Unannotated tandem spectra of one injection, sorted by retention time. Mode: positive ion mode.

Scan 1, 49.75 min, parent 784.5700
183.9795 100
184.9777 25
726.6102 12
766.6213 10
186.0665 9
643.5758 7
599.5696 6
725.6687 6
741.5605 3
724.7986 2
765.7512 2
767.5908 2
522.4067 2
504.3386 2
400.3545 1
601.5703 1
723.7135 1
207.9578 1

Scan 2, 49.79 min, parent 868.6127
611.6122 100
257.9944 99
683.6008 88
850.6040 49
767.6263 41
653.6690 37
836.5435 25
810.6102 21
564.2133 18
584.3014 14
808.6876 14
627.5537 13
628.4167 12
725.6493 12
324.2223 11
809.7181 10
184.0640 10
805.6748 9
570.4579 9
832.6725 8
783.5184 8
612.3431 7
777.6973 7
770.5476 7
823.6782 6
647.4930 6
787.5548 6
595.4863 6

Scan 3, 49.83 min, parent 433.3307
98.9842 100
149.0231 32
210.9496 19
208.9526 12
415.3394 3
109.1011 2
414.3337 2
363.0234 2
239.0003 2
212.9480 2
416.3205 2
320.9179 2
184.0710 1
123.1159 1
125.0943 1
245.0004 1
95.0860 1
299.3282 1
262.9040 1

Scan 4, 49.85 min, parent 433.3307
289.0429 100
275.0412 93
127.0316 62
141.0240 57
320.8520 48
415.3008 40
322.8590 37
85.0873 32
293.0947 32
307.0988 27
148.9281 20
416.2709 13
99.0737 13
414.3236 9
397.3104 7
208.9332 7
318.9226 6
370.2729 6
210.9108 5
388.1667 5
167.0536 3
343.1398 3
345.1298 3
373.2783 3
379.2877 3
238.9972 3
344.0973 3
398.3954 3

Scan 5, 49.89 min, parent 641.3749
194.9656 100
623.3696 84
355.3074 77
578.5111 31
624.4522 17
596.5243 16
577.6688 14
583.5246 14
606.5958 13
595.4147 12
560.5527 11
581.5272 10
582.5437 9
565.4639 9
517.7915 7
605.4387 7
526.5358 7
283.2865 6
269.2135 6
552.3660 6
227.1758 6
535.8638 6
498.5079 6
529.1722 5
510.2199 5
453.4736 5
184.0693 5
564.5948 5

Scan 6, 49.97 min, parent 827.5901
184.0732 100
305.9808 45
306.9818 35
307.9811 20
104.1070 16
185.0770 7
206.0547 4
650.4775 4
648.4713 3
146.9818 3
649.4718 3
105.1104 3
124.9998 3
221.0691 2
102.0914 2
542.4835 2
529.2549 2
186.1791 1
246.9058 1
526.5533 1
265.2272 1
386.7368 1
678.5700 1
638.4773 1
90.1180 1
135.0867 1
525.1554 1
540.4821 1

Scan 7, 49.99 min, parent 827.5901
769.6222 100
809.5916 66
305.9634 28
642.5967 28
306.9460 21
768.9326 18
810.5194 17
645.5231 17
628.6891 15
184.0014 15
307.9981 15
808.8766 15
767.6724 14
725.5896 13
726.6017 6
708.7515 5
740.6129 5
529.4396 5
566.2750 5
741.5829 5
792.4270 4
770.8105 4
709.5625 4
671.8176 4
791.6935 3
782.7595 3
686.4431 3
542.0950 3

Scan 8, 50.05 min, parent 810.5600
725.5870 100
611.5620 74
625.5518 54
669.5294 21
792.7112 18
183.9742 18
709.5905 13
751.5276 8
583.6301 6
537.5034 6
723.5450 6
691.6326 5
593.6256 4
698.7421 4
726.4464 4
629.6389 4
752.6324 4
612.5382 4
603.6110 4
324.2293 3
767.5123 3
793.6255 3
724.7683 3
750.6290 3
712.6464 3
519.5471 3
207.9500 3
626.5886 2

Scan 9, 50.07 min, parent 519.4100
502.4523 100
501.4499 53
474.4205 33
503.2382 16
280.2703 10
460.3630 10
500.5302 10
456.2220 8
431.3373 6
438.2737 6
415.0852 6
473.4203 5
475.5046 5
281.0955 4
459.5307 4
461.3960 4
255.1369 4
123.0806 4
239.2228 3
425.3172 3
445.3883 3
443.4111 3
463.2202 3
483.4803 3
414.1837 3
251.1285 3
361.4062 3
266.1367 3

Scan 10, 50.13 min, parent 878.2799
184.0732 100
305.9806 45
243.9959 41
146.9821 39
846.4964 30
465.2354 19
791.4462 19
104.1071 19
285.0118 18
609.4403 18
485.2124 15
284.0244 14
535.7594 13
124.9371 13
727.0001 12
654.7711 12
373.2155 12
606.6766 11
409.4332 11
109.0793 11
286.1268 10
266.9450 10

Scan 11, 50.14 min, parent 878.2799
355.0296 100
815.1553 67
819.6121 52
445.0971 40
371.1211 37
429.1153 28
281.0239 28
577.0588 27
860.7354 26
340.9934 24
791.4355 23
503.1629 22
859.8933 21
267.1390 16
818.7747 14
602.2833 12
519.2806 11
725.6678 9
820.6123 9
693.6044 8
801.3738 8
695.5786 8
741.3789 8
861.7528 7
593.0747 7
305.9751 7
743.3203 6
297.1188 6

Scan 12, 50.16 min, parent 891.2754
873.6115 100
872.8318 53
729.5762 43
706.6359 43
625.6063 41
845.7937 39
801.5844 39
831.6382 31
728.7004 30
859.5790 29
626.5806 26
803.5696 26
802.5309 23
219.2572 22
705.6841 20
727.5989 19
800.5963 18
725.8064 17
615.5858 17
844.3352 16
669.4114 16
692.6097 15
761.6757 15
624.5278 15
631.5085 14
829.9410 14
804.7032 14
847.7955 14

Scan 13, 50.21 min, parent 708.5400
184.0735 100
185.0771 26
186.0778 12
125.0000 3

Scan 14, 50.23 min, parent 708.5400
184.0354 100
184.9875 31
186.0061 14
663.4478 8
691.5233 2
348.2944 1
645.6572 1

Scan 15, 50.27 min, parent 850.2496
815.2799 100
355.1277 74
512.2816 43
832.7275 39
665.6534 28
429.1364 27
445.1244 26
791.6863 21
503.1383 21
651.7212 20
790.7164 18
281.0996 15
763.5002 15
184.0984 14
577.1548 12
519.1410 12
831.8981 11
813.9287 11
371.0748 10
786.7535 8
341.1280 8
647.5901 8
787.6687 7
740.7705 7
833.8184 7
402.4559 7
768.7604 6
563.3145 6

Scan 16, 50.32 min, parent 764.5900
184.0731 100
185.0769 13
624.5052 12
124.9998 2
338.2776 2
95.0859 2
337.2723 2
339.2909 2
91.0543 1
340.2921 1
121.1014 1
97.1016 1
119.0851 1

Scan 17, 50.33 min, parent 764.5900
624.5555 100
183.9892 13
707.6669 12
623.5748 6
747.5916 5
720.6324 3
625.3524 2
706.6033 2
580.6444 2
527.2603 2
185.0184 2

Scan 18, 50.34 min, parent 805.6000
561.5356 100
520.2922 51
760.5221 39
324.2722 23
746.5118 22
339.2740 16
494.3090 9
496.3224 9
183.9753 7
745.5544 6
622.5063 6
787.6619 4
747.5394 3
350.3229 3
313.3038 3
742.5571 2
620.6865 2
562.4139 2
759.2296 2
543.5387 1
761.3568 1
504.1077 1

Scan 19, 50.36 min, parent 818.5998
633.5973 100
184.0095 19
818.6105 17
800.7520 15
561.5687 11
257.9725 9
758.6007 9
759.5654 8
786.6185 8
760.5546 7
799.8898 6
773.6624 6
717.5819 5
677.6237 4
801.7177 4
632.6992 4
520.4056 3
719.5773 3
775.5887 3
536.1226 3
730.5449 2
601.5287 2
635.3583 2
720.5353 2
728.6420 2
742.5833 2
518.3755 2
782.3171 2

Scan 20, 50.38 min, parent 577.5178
265.1825 100
239.1048 38
559.5187 19
247.1551 17
321.2787 15
503.4882 14
560.4414 7
135.0605 6
149.1394 6
123.0713 6
151.1252 5
221.1839 4
521.4765 4
153.0811 4
266.2170 4
532.3521 4
165.1096 4
541.5017 3
136.9933 3
124.9977 3
121.1254 3
547.5558 3
323.2773 3
517.5325 2
519.3795 2
179.0956 2
163.1258 2
139.1219 2

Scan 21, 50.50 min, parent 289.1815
271.1716 100
244.1574 21
215.1672 14
243.1846 14
228.9401 12
272.0850 11
245.2658 11
203.1624 10
207.1037 10
247.0988 9
143.0908 8
261.0627 8
107.1377 7
253.2988 6
224.9206 5
201.1758 5
219.1382 5
179.0362 4
109.0899 4
245.9508 4
197.1329 4
183.1100 4
230.1215 3
126.9224 3
157.0580 3
260.2891 3
189.0949 3
205.2494 3

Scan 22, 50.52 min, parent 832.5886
183.9596 100
647.5330 19
355.0670 14
814.6190 6
773.5763 4
772.5188 4
588.5555 4
774.6603 3
745.5842 3
503.0436 3
813.9375 3
429.1274 3
281.0120 3
221.9754 3
526.4047 2
356.1664 2
667.0706 2
546.4973 2
528.4814 2
731.5892 2
787.5530 2
562.2349 2
504.0971 2
815.4816 2
266.9367 2
444.2966 2
544.3793 1
565.2418 1

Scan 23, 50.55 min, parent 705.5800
184.0559 100
185.0552 36
687.6917 15
186.0596 13
450.3126 5
627.5328 3
582.4092 1
165.1428 1

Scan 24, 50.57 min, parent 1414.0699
707.5890 100
706.6016 64
708.5558 54
721.6182 15
720.5814 10
722.5839 8
890.6600 8
1355.0828 6
891.7031 6
709.3372 5
889.6680 2
792.7124 1

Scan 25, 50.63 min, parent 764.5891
623.5464 100
706.6061 94
184.0442 14
579.5927 6
719.5427 4
705.6187 4
746.6752 3
624.3419 3
701.6196 3
728.5673 1
747.6277 1
578.6338 1
683.7211 1

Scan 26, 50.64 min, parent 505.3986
487.4370 100
460.3095 71
488.3660 31
283.1121 30
459.4746 28
445.3399 25
281.1673 15
442.3762 14
447.0982 10
195.0963 9
446.4610 9
470.4791 9
267.2231 8
489.1903 8
467.4462 8
282.1333 7
431.4041 7
486.4093 7
469.3525 6
311.3086 6
430.3897 6
249.2776 5
490.0900 5
151.0707 5
406.4028 5
221.2246 5
296.1734 5
275.1882 4

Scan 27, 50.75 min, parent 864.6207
806.5922 100
679.5829 77
728.5922 57
846.6034 46
805.7692 18
847.7540 15
183.9849 14
804.5768 12
828.7012 12
783.8538 11
765.9451 10
577.9149 8
681.5548 8
604.6260 8
526.3903 7
777.6350 7
571.9620 7
754.4938 7
647.4100 6
545.4604 5
540.6431 5
787.5627 5
341.3095 5
591.5274 5
829.6549 5
708.7499 4
680.2164 4
729.6293 4

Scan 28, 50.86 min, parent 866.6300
681.6388 100
848.6124 55
807.3472 48
808.6638 34
728.6445 16
849.4775 11
581.4280 11
655.6393 10
725.6693 10
568.4594 9
667.3904 8
834.6221 8
680.6654 8
785.6665 8
645.4739 8
769.6355 8
683.4894 7
207.9742 7
593.7166 7
730.7487 7
184.0369 7
707.6783 7
726.8049 6
838.6462 6
647.6150 6
616.3917 6
740.2269 5
793.8785 5

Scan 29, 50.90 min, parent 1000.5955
982.8895 100
756.6326 36
940.7423 31
676.6694 26
712.7179 24
893.5803 24
824.7560 22
885.8484 21
937.6543 21
772.4509 19
943.0178 18
718.3553 18
744.1573 17
917.7079 17
991.5806 17
983.7571 17
808.5234 17
925.6194 15
695.7042 13
496.3383 13
941.6968 13
956.0350 13
579.5048 12
807.7284 12
792.6348 12
968.8746 12
340.8802 12
806.6713 12

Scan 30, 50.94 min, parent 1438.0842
732.5979 100
706.5789 91
746.6298 16
720.6244 14
1379.2155 6
889.6311 6
915.7772 5
733.3107 5
707.3184 4
817.6971 1
791.6571 1

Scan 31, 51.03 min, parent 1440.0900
733.5950 100
707.6039 88
734.5930 66
706.5922 57
732.5981 53
708.5865 50
721.5996 14
747.6332 12
746.6340 10
748.6276 10
1381.2136 9
916.6699 8
720.6724 8
722.6689 6
890.6517 6
917.7268 5
891.7078 4
889.6669 4
1380.5927 3
915.6925 2
792.7648 2
819.6821 1
735.7163 1
709.6045 1
817.7949 1

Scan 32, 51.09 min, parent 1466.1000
733.6146 100
732.6541 64
734.5837 57
747.6304 15
746.5934 9
748.6141 9
916.7676 6
1407.1178 5
917.7616 5
915.6721 4
818.8091 2
735.4054 1

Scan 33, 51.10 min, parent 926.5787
866.6384 100
908.7603 82
868.6869 38
478.4077 34
832.6859 31
619.2158 23
550.5881 23
909.7545 21
919.0315 20
780.4688 20
798.5092 19
666.7255 19
301.9514 18
716.5542 18
744.7802 18
721.2814 17
607.7600 17
289.1846 17
867.5631 17
685.8059 16
873.2852 15
623.6105 15
565.9353 15
826.7008 14
869.5017 14
599.6110 14
528.4338 14
839.5369 14

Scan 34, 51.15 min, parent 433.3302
275.0687 100
289.1140 92
141.0587 67
320.8856 60
127.0232 58
322.9243 52
85.0971 33
293.1060 32
307.2480 26
148.9111 18
415.2992 15
318.9036 9
210.9596 8
321.8775 7
416.2594 7
388.2251 5
344.9958 5
288.1778 5
323.9018 4
397.2326 3
239.0694 2
369.3281 2
375.3958 2
208.9750 2
370.2658 2
273.1781 2
277.1548 2
275.9929 2

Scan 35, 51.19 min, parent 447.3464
289.0983 100
141.0404 68
307.1735 28
99.0734 18
85.0802 17
431.1879 6
148.9681 6
83.0858 2
166.9991 1
429.4322 1

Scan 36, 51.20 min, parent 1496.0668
184.0729 100
1298.5869 11
1296.3187 10
1263.6069 7
1211.3408 7
783.2932 6
398.8835 6
90.9959 5
733.7989 5
548.6892 5
166.0436 5
1421.7533 5
1025.5229 5
264.3061 5
199.0735 5
1444.2205 5
537.9835 5

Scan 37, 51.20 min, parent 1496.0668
764.6919 100
1129.9204 84
732.6073 58
1130.8108 32
763.9984 30
790.7124 23
748.6301 22
706.6733 21
778.7261 14
838.1394 11
762.5514 10
1437.1025 10
731.9641 9
746.7663 9
817.7771 8
476.2023 8
720.5576 8
1003.2208 7
734.7231 6
735.5941 6
1465.3229 6
1142.3802 6
761.7179 5
1001.6649 5
1189.1536 5
746.1040 5
947.8765 5
1131.8003 4

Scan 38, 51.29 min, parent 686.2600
609.1411 100
431.0909 51
429.1635 29
430.1223 18
355.0392 16
342.9144 13
371.1567 13
626.6714 12
184.0941 11
562.6237 6
237.0412 6
428.4673 6
627.5493 6
668.6776 5
623.5670 5
610.0341 4
449.3999 4
637.2502 4
667.8439 4
447.3029 3
625.7821 3
357.3507 3
550.6464 3
446.3175 3
356.0850 3
403.4574 3
566.6139 2
457.5141 2

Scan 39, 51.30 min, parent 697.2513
573.4971 100
572.5380 35
638.3832 18
571.5898 13
679.4366 12
184.1447 12
680.3402 8
551.6059 7
574.2653 6
651.5522 5
599.6179 5
362.3660 5
550.7029 3
678.7828 3
311.3354 3
661.4736 3
549.6461 3
634.6957 2
361.3557 2
653.7085 2
636.4524 2
506.4968 2
686.0324 2
400.2589 1
546.9180 1
237.1736 1
510.4651 1
336.3253 1

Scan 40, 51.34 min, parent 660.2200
239.0757 100
237.0791 96
238.0794 51
240.0766 24
241.0717 14
313.0953 9
163.0602 8
165.0570 5
314.0977 3
311.0984 3
301.0591 2
312.0985 2
181.0710 2
184.0732 2
283.0478 2
164.0589 1
315.0925 1
225.0574 1
359.0619 1

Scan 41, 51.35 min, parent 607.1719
237.0182 100
385.1015 84
311.0521 82
162.9620 79
132.9675 9
207.0444 5
429.1473 4
265.2317 4
266.2479 4
281.0132 4
223.0095 3
184.1141 3
503.1325 2
355.0726 2
311.8756 2
589.4724 2
588.5499 2
268.2771 2
181.0375 2
322.2740 1
237.9333 1
386.0336 1
149.0769 1
295.0135 1
561.6266 1
551.2939 1

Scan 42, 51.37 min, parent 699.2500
681.5602 100
389.3020 89
680.6461 49
640.5732 46
504.2781 41
655.6307 40
558.5445 38
575.5846 30
388.3755 30
503.1731 28
355.0628 27
369.2575 25
500.5506 24
665.3824 21
557.6266 21
621.2222 20
542.3959 20
523.5438 20
663.2982 20
220.9947 17
584.1677 17
184.1215 17
641.8345 16
654.7453 16
553.3650 16
219.9574 16
585.2306 14
580.2200 14

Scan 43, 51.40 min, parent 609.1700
163.0603 100
237.0790 44
181.0708 28
149.0449 21
239.0758 20
165.0569 20
184.0729 19
238.0789 15
299.0625 14
225.0426 13
283.0488 13
313.0960 13
311.0965 13
301.0588 12
281.0510 12
164.0595 11
300.0625 7
221.0830 6
227.0374 5
182.0709 5
151.0421 5
241.0377 5
312.0990 5
226.0424 5
282.0525 4
183.0663 3
243.0342 3
207.0317 3

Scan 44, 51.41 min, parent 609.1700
163.0156 100
387.1072 94
237.0521 93
311.1508 73
313.0764 63
239.0772 61
238.0542 50
385.1419 50
165.0067 34
312.1481 27
386.1247 26
164.0539 22
133.0726 11
591.3510 10
184.0658 8
431.1210 6
207.1050 6
505.3350 6
281.1540 5
283.1001 5
429.1100 5
355.1472 5
563.5532 5
590.4893 4
357.1745 4
223.0450 3
208.9949 3
282.1015 3

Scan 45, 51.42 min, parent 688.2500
628.6402 100
629.5309 65
611.2881 57
564.6083 33
184.1398 17
610.4762 16
671.5461 15
670.7008 12
625.2795 10
579.2335 10
504.6807 8
547.5568 7
639.2244 7
682.9547 7
431.1985 7
373.1468 7
430.2917 6
590.5758 6
669.8885 6
357.1505 6
593.2966 6
602.5443 5
239.0861 5
505.6111 5
653.3561 5
355.0444 5
371.1927 4
672.3165 4

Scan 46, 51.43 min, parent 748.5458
184.0286 100
730.5636 61
689.5244 51
688.5248 41
565.5477 10
564.5273 8
362.2208 4
731.5581 3
496.4229 3
364.2433 3
607.5948 3
547.4985 2
184.9883 2
548.5196 2
690.6063 2
388.3190 2
492.3959 2
478.4596 1
729.5154 1
387.2794 1
385.1902 1
363.2544 1
510.4186 1
732.7037 1
476.4147 1
198.0753 1

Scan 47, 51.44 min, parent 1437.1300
732.5891 100
915.6877 92
705.6582 67
746.6278 7
733.7191 7
916.8401 5
704.6538 4
719.7163 4
888.8550 3
706.3104 3
703.6699 3
917.8015 3
734.7921 2
1378.2102 2
835.6908 2
856.6210 2
817.9553 1
718.6984 1

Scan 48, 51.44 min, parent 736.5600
184.0732 100
186.0777 34
185.0769 33
187.0810 8
124.9998 7
127.0041 2
98.9847 2
188.0818 1
104.1069 1

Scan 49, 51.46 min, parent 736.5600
183.9855 100
184.9642 45
185.9816 45
186.9976 11
677.6155 4
718.5581 3
188.1093 2
499.3619 1
479.3867 1

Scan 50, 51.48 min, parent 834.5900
184.0411 100
185.0699 22
649.6923 13
733.6863 5
747.6191 4
186.1179 4
775.5259 3
816.8125 3
355.1407 3
774.6359 3
815.9465 2
357.1648 2
627.6838 2
356.1066 1
522.5137 1
505.3476 1
208.0328 1
736.6958 1
222.0440 1
523.5374 1
550.5165 1
445.4153 1
552.4324 1

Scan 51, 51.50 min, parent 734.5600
184.0550 100
185.0414 25
186.0606 11

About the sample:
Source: Mus musculus
Acquired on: LTQ Orbitrap Velos
Method: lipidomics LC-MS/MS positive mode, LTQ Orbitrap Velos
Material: lung
Time: 1 days
Project: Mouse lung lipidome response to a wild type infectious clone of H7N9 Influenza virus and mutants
